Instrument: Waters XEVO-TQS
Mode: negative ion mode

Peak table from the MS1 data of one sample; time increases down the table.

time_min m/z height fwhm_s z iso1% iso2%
6.37 203.198 1.7e6 40 - - -
6.37 225.605 1.6e6 63 - - -
6.37 218.179 1.4e6 24 - - -
6.37 478.531 1.3e6 24 - - -
6.37 116.320 1.3e6 21 - - -
6.41 311.390 3.5e6 119 - - -
6.41 478.467 2.5e6 105 - - -
6.41 221.636 2.2e6 16 - - -
6.41 478.595 1.6e6 16 - - -
6.46 283.990 2.8e6 66 - - -
6.46 314.526 2.6e6 66 - - -
6.46 207.360 2.5e6 140 - - -
6.46 294.169 2.3e6 21 - - -
6.46 175.157 2.1e6 45 - - -
6.46 225.861 1.6e6 53 - - -
6.50 296.538 3.5e6 87 - - -
6.50 295.065 3.3e6 124 - - -
6.50 174.709 1.9e6 29 - - -
6.50 477.955 1.8e6 37 - - -
6.50 296.410 1.8e6 105 - - -
6.50 146.667 1.6e6 45 - - -
6.50 173.172 1.5e6 16 - - -
6.50 338.533 1.2e6 18 - - -
6.54 296.474 2.4e6 145 - - -
6.54 205.183 1.7e6 40 - - -
6.59 62.283 3.0e6 87 - - -
6.59 339.429 2.2e6 66 - - -
6.59 207.296 1.9e6 16 - - -
6.59 120.994 1.5e6 32 - - -
6.63 150.893 2.0e6 58 - - -
6.63 310.429 1.6e6 29 - - -
6.68 298.586 4.0e6 24 - - -
6.68 215.234 3.3e6 13 - - -
6.68 314.206 2.3e6 37 - - -
6.68 296.218 2.0e6 53 - - -
6.68 451.262 1.9e6 18 - - -
6.68 255.758 1.4e6 18 - - -
6.68 150.573 1.3e6 16 - - -
6.68 451.070 1.2e6 29 - - -
6.72 292.377 4.0e6 71 - - -
